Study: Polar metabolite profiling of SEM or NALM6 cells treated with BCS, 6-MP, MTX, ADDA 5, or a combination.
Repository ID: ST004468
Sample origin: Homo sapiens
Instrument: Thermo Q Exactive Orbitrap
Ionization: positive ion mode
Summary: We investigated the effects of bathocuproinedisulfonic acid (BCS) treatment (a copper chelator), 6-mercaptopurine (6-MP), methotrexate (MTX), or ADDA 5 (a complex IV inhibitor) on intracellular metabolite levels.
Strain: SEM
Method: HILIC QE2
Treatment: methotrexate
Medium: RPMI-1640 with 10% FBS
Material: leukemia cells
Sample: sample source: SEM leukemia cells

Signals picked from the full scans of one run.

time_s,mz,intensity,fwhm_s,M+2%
6,83.060,2.3e6,6,-
6,123.079,1.9e6,8,-
9,154.990,2.9e6,14,-
12,125.090,9.2e6,9,-
15,98.071,2.0e7,12,-
16,124.087,1.8e8,21,-
16,103.087,4.7e6,12,-
16,123.079,4.1e6,18,-
16,122.071,3.8e6,20,-
16,126.103,2.6e6,15,-
18,98.071,2.1e7,7,-
22,85.076,2.4e7,19,-
22,98.071,2.3e7,4,-
22,103.087,4.7e6,10,-
22,140.082,4.7e6,18,-
24,125.090,1.3e7,9,-
24,101.071,6.0e6,13,-
24,110.071,2.7e6,24,-
25,98.071,4.1e7,7,-
25,122.071,4.5e6,11,-
25,99.055,2.6e6,6,-
25,124.082,1.9e6,6,-
27,137.082,2.9e6,21,-
33,85.076,2.2e7,5,-
33,101.071,1.0e7,8,-
33,87.092,3.0e6,6,-
33,128.118,2.3e6,6,-
34,98.071,4.9e7,8,-
34,130.159,2.3e6,9,-
43,98.071,4.8e7,9,-
43,100.063,2.7e6,6,-
43,85.040,2.6e6,8,-
43,130.159,2.4e6,9,-
43,97.076,2.3e6,6,-
43,153.077,2.2e6,8,-
43,111.067,2.2e6,8,-
45,98.071,5.2e7,15,-
45,85.076,2.8e7,6,-
45,101.071,1.3e7,6,-
45,140.082,8.3e6,23,-
45,126.102,4.8e6,6,-
45,149.082,4.8e6,8,-
45,142.098,4.1e6,8,-
51,85.076,2.5e7,6,-
52,128.118,2.2e6,11,-
55,100.063,2.1e6,11,-
55,139.074,1.8e6,26,-
57,98.071,5.3e7,11,-
57,83.060,6.8e6,14,-
57,81.045,5.7e6,12,-
57,179.093,5.1e6,53,-
57,99.055,3.2e6,14,-
57,123.079,3.1e6,6,-
57,85.040,2.3e6,8,-
57,111.067,1.9e6,11,-
58,125.090,1.6e7,15,-
58,101.071,1.4e7,6,-
58,126.103,5.0e6,9,2
58,167.093,4.6e6,41,-
58,142.098,4.2e6,6,-
58,137.082,4.1e6,41,-
58,87.092,3.3e6,6,-
58,110.071,3.1e6,8,-
58,97.076,2.4e6,8,95
58,118.086,2.3e6,8,-
60,85.076,1.7e7,8,-
60,103.087,2.8e6,15,-
72,140.082,6.4e6,20,-
72,81.045,4.5e6,11,-
72,100.063,1.9e6,8,-
79,137.082,5.0e6,11,-
79,179.093,4.4e6,23,-
79,126.103,4.1e6,20,-
79,163.098,3.2e6,90,-
79,110.071,3.0e6,8,4
79,165.114,2.1e6,63,8
79,192.124,1.9e6,27,-
79,190.109,1.9e6,38,-
81,125.090,1.5e7,18,-
81,122.071,6.6e6,26,3
81,142.098,4.4e6,15,-
82,98.071,5.3e7,15,-
82,85.076,3.9e7,6,-
82,101.071,1.3e7,8,-
82,140.082,8.8e6,6,-
82,83.060,7.5e6,15,-
82,149.082,4.2e6,18,-
82,123.079,3.9e6,9,-
82,99.055,3.1e6,18,-
82,87.092,2.7e6,11,-
82,101.035,2.0e6,6,-
88,125.090,1.3e7,8,-
88,101.071,1.0e7,15,-
88,140.082,7.5e6,37,-
88,111.067,2.1e6,23,-
96,83.060,6.3e6,6,-
96,149.082,4.0e6,11,-
96,99.055,3.0e6,5,-
97,137.082,4.1e6,33,-
97,125.082,3.2e6,60,-
97,166.109,2.2e6,77,-
106,101.071,8.3e6,7,-
106,904.590,6.0e6,6,21
106,790.559,4.9e6,6,-
106,627.534,2.6e6,6,18
106,902.394,1.9e6,4,-
109,126.103,3.5e6,37,-
112,760.583,4.3e7,12,13
112,786.599,2.4e7,12,-
112,810.599,2.1e7,12,24
112,808.584,1.9e7,12,-
112,782.568,1.5e7,13,-
112,788.614,1.3e7,12,12
112,784.582,7.2e6,12,-
112,796.619,5.4e6,12,17
112,768.551,5.0e6,18,17
112,768.588,4.9e6,12,17
112,832.584,4.6e6,13,-
112,834.599,4.4e6,12,-
112,794.604,4.1e6,12,-
112,746.605,4.0e6,12,15
112,806.568,3.9e6,13,-
112,836.613,3.8e6,9,-
112,830.569,3.1e6,12,-
112,706.537,2.8e6,16,10
112,856.583,2.6e6,9,-
112,780.552,2.2e6,12,-
112,752.557,2.2e6,21,16
112,766.536,2.2e6,12,-
112,84.509,2.0e6,12,-
112,854.567,1.9e6,10,-
114,732.553,1.6e7,16,29
114,758.567,1.1e7,13,-
114,122.071,5.7e6,30,-
114,746.568,3.5e6,16,14
114,184.073,2.9e6,16,-
114,718.573,2.6e6,16,-
115,98.071,5.1e7,9,-
115,128.118,2.4e6,49,-
117,393.285,8.6e6,15,3
117,474.009,2.2e6,13,15
118,442.037,3.5e6,12,-
120,376.259,8.3e6,15,-
120,703.573,7.7e6,16,11
120,149.060,6.8e6,12,-
120,311.185,4.6e6,12,-
120,239.128,2.0e6,12,-
123,85.076,3.2e7,10,-
123,101.071,1.2e7,7,-
123,122.071,7.9e6,15,-
123,124.082,2.2e6,7,-
124,524.371,3.3e6,16,-
128,335.106,4.8e6,10,-
130,160.043,6.1e6,10,5
130,103.087,4.5e6,44,-
130,176.071,3.9e6,10,-
130,403.124,1.9e6,15,-
130,496.340,1.8e6,18,-
133,101.071,7.9e6,29,-
133,244.190,4.9e6,12,-
133,124.082,1.9e6,35,-
134,226.180,1.6e7,10,-
134,380.036,2.4e6,12,-
136,348.064,1.7e7,15,4
136,459.067,3.0e6,10,-
137,167.081,5.1e6,4,-
137,87.092,2.6e6,38,-
137,97.076,2.0e6,28,-
139,232.108,2.3e6,15,-
140,85.076,3.4e7,10,-
140,249.134,3.0e7,10,-
140,190.098,2.0e6,13,-
140,212.164,1.9e6,9,-
145,167.082,1.2e8,6,-
145,238.082,3.1e7,7,-
145,124.063,1.6e7,6,-
145,239.149,5.1e6,6,-
145,151.087,4.4e6,9,-
145,460.081,3.8e6,7,-
145,220.072,2.0e6,6,-
146,195.076,4.5e7,6,-
146,149.071,3.3e7,7,-
146,325.102,2.3e7,7,-
146,133.076,1.3e7,6,-
146,137.071,9.9e6,7,-
146,192.160,7.3e6,6,-
146,250.118,7.0e6,6,-
146,177.066,6.7e6,6,-
146,279.097,6.2e6,6,-
146,178.098,6.0e6,7,-
146,123.079,5.2e6,12,-
146,336.064,4.6e6,6,-
146,432.085,4.4e6,7,-
146,338.098,4.1e6,6,-
146,261.087,3.1e6,6,-
146,405.140,3.1e6,7,-
146,341.097,2.4e6,7,-
146,447.096,2.2e6,6,-
146,120.068,2.2e6,6,-
148,239.066,3.6e8,6,1
148,240.064,2.3e6,6,-
149,98.071,4.6e7,25,-
149,81.045,5.9e6,32,-
153,98.071,4.5e7,7,-
155,167.082,1.3e8,16,-
155,169.097,1.5e7,15,-
155,355.113,8.3e6,10,-
155,121.076,4.7e6,15,-
156,136.063,2.8e6,16,-
164,101.071,1.6e7,6,-
164,197.092,6.2e6,25,-
164,142.098,5.2e6,6,-
164,125.071,4.8e6,30,-
164,149.082,4.7e6,25,-
164,153.077,2.6e6,25,-
168,85.076,4.0e7,22,-
168,124.064,1.1e7,16,15
168,366.075,9.1e6,18,4
168,81.045,5.5e6,13,-
168,124.083,1.9e6,32,-
170,760.583,1.4e7,18,13
170,103.087,8.8e6,6,-
170,112.087,8.6e6,9,-
170,786.599,7.2e6,18,-
170,323.087,6.1e6,18,-
170,126.103,5.6e6,53,-
170,788.614,5.2e6,21,10
170,137.082,5.2e6,27,-
170,810.599,4.9e6,16,28
170,151.098,4.5e6,24,-
170,251.102,4.5e6,16,8
170,732.553,3.9e6,18,-
170,97.076,3.8e6,18,-
170,110.071,3.7e6,22,-
170,186.076,3.6e6,30,-
170,163.098,3.5e6,129,-
170,153.114,3.0e6,53,-
170,87.092,3.0e6,50,-
170,111.092,2.7e6,62,14
170,808.584,2.7e6,10,-
170,703.573,2.6e6,12,-
170,294.054,2.5e6,18,-
170,73.076,2.4e6,6,-
170,758.567,2.4e6,12,-
170,782.568,2.3e6,12,-
170,554.107,2.1e6,24,-
170,139.098,2.1e6,57,-
170,154.098,1.9e6,28,-
171,178.109,2.2e6,77,-
173,124.087,2.6e8,221,-
173,85.076,3.3e7,6,-
173,125.084,2.6e6,94,-
174,100.063,2.0e6,24,-
176,166.098,6.5e7,6,-
176,111.055,3.6e6,18,-
177,101.071,7.5e6,6,-
177,137.071,6.8e6,12,-
179,98.071,5.0e7,10,-
180,201.087,7.6e6,10,-
182,183.077,2.2e7,9,-
182,155.082,1.0e7,19,-
182,256.093,5.4e6,15,-
182,113.071,2.5e6,37,-
183,83.060,7.4e6,44,-
185,102.055,1.2e7,12,-
187,79.021,2.6e7,16,5
189,190.098,1.5e7,21,-
189,150.074,3.1e6,6,-
189,271.092,2.2e6,22,-
189,123.055,2.2e6,22,-
189,124.082,1.8e6,33,-
190,166.098,1.4e8,43,-
190,141.066,2.6e6,15,-
193,85.076,3.9e7,6,-
193,101.071,1.6e7,16,-
193,122.071,9.2e6,68,-
193,76.039,1.9e6,6,-
193,115.050,1.8e6,10,-
195,149.071,2.9e7,15,-
195,760.583,8.0e6,7,14
195,313.103,6.3e6,15,-
195,340.113,4.3e6,21,-
195,137.082,4.2e6,18,-
195,786.599,4.0e6,7,-
195,788.614,3.3e6,7,11
196,136.087,3.3e6,42,-
196,118.086,1.9e6,12,-
198,100.063,1.9e6,31,-
199,85.040,2.4e6,31,-
202,232.081,4.0e6,19,-
202,445.108,2.8e6,31,-
202,373.124,2.5e6,39,-
204,98.071,5.5e7,19,-
204,85.076,3.1e7,7,-
204,81.045,5.9e6,25,-
204,110.071,3.7e6,28,-
204,99.055,3.0e6,31,-
204,128.118,2.4e6,57,-
204,111.067,1.9e6,20,-
208,124.082,2.3e6,38,-
211,137.082,3.2e6,49,-
211,95.060,3.0e6,6,-
212,185.092,7.3e7,22,-
212,101.071,7.6e6,9,-
214,85.076,2.7e7,7,-
214,167.082,1.5e7,19,-
214,290.087,7.2e6,19,3
214,170.081,2.4e6,16,-
215,127.087,2.7e6,7,-
218,202.071,3.2e6,19,-
220,101.071,5.8e6,9,-
220,184.061,2.2e6,16,-
221,127.087,6.7e6,6,-
221,156.077,2.2e6,26,-
223,113.071,5.2e7,13,-
223,95.060,1.5e7,13,-
226,167.082,9.4e6,9,-
226,215.103,9.2e6,45,-
226,195.077,6.2e6,28,-
226,171.076,4.0e6,20,-
226,359.108,3.7e6,20,-
226,165.066,2.3e6,26,-
226,177.066,1.9e6,26,-
228,98.071,3.9e7,14,-
228,85.076,2.7e7,10,-
228,101.071,6.4e6,13,-
231,127.087,7.9e6,14,-
231,213.087,7.8e6,62,-
231,477.950,4.6e6,35,17
231,450.933,3.0e6,14,-
233,271.092,2.0e6,20,-
237,83.060,4.3e6,28,-
239,101.071,4.8e6,17,-
240,214.071,1.8e6,26,-
241,232.081,1.8e7,19,1
241,172.060,5.9e6,23,-
249,180.087,7.2e6,30,-
249,167.082,6.7e6,12,-
250,301.102,2.2e6,26,-
250,157.097,1.9e6,26,-
253,343.113,2.5e7,35,2
257,136.062,7.5e6,9,-
259,130.050,3.8e6,9,-
260,257.076,1.1e8,52,1
260,445.978,6.5e7,52,12
260,809.977,6.3e6,22,21
260,410.940,2.0e6,52,-
262,414.005,4.7e7,23,8
262,143.082,1.4e7,19,-
262,136.062,8.4e6,9,-
262,167.082,6.9e6,19,-
265,481.048,3.7e6,32,7
266,112.087,3.7e6,12,-
266,241.064,3.0e6,6,-
266,110.071,2.7e6,12,-
270,83.060,4.1e6,9,-
273,204.087,4.6e6,20,-
273,117.085,3.9e6,12,-
276,98.071,4.6e7,7,-
278,122.071,5.4e6,25,-
278,126.103,2.4e6,6,-
282,125.082,2.9e6,9,-
282,167.093,2.7e6,14,-
283,140.082,4.3e6,16,-
283,137.082,3.4e6,22,-
283,151.098,3.2e6,12,-
283,126.103,2.9e6,6,-
285,289.055,7.5e6,16,1
285,148.060,5.9e6,10,-
286,83.060,4.1e6,29,-
294,176.114,8.6e6,9,-
298,148.060,9.0e6,13,-
299,129.105,1.2e7,17,-
299,176.114,1.2e7,13,-
299,166.086,5.6e6,17,-
299,120.081,5.3e6,19,-
299,231.097,4.0e6,45,-
299,201.087,2.5e6,39,-
299,120.066,2.5e6,22,-
299,287.087,1.8e6,36,-
302,810.980,3.3e6,67,-
305,186.076,7.8e6,23,-
308,168.066,3.2e6,22,-
309,255.043,3.5e7,9,4
309,185.092,1.0e7,26,-
309,241.064,7.8e6,4,8
309,122.071,4.2e6,16,-
309,136.087,2.5e6,13,-
309,225.069,2.1e6,4,-
312,85.076,2.0e7,16,-
312,101.071,4.6e6,19,-
312,137.082,2.9e6,39,-
314,157.061,7.1e6,32,-
314,83.060,3.5e6,13,-
315,148.060,6.6e6,22,-
317,481.048,2.8e6,48,-
320,173.092,1.5e7,19,-
320,155.082,2.1e6,29,-
324,157.061,5.2e6,19,-
324,111.055,3.7e6,14,-
